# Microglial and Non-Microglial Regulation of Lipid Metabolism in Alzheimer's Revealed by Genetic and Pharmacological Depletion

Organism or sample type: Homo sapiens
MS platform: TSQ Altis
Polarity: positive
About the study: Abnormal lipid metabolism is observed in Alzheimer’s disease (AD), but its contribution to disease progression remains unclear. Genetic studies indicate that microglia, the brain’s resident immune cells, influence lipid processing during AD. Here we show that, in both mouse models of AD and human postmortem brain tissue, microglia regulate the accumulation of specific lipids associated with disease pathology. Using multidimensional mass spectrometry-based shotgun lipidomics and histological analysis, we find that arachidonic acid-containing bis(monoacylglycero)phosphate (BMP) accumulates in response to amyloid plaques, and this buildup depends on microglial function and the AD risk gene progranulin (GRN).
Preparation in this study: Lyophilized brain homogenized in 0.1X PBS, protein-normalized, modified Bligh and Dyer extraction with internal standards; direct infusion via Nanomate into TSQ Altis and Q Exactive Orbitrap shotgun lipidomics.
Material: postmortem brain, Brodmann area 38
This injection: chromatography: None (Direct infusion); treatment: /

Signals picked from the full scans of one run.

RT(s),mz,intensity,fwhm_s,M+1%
12,292.1,1.2e6,3,-
26,256.2,1.5e6,6,-
26,248.1,6.0e5,5,-
27,254.1,1.4e6,5,-
38,392.6,3.2e5,9,-
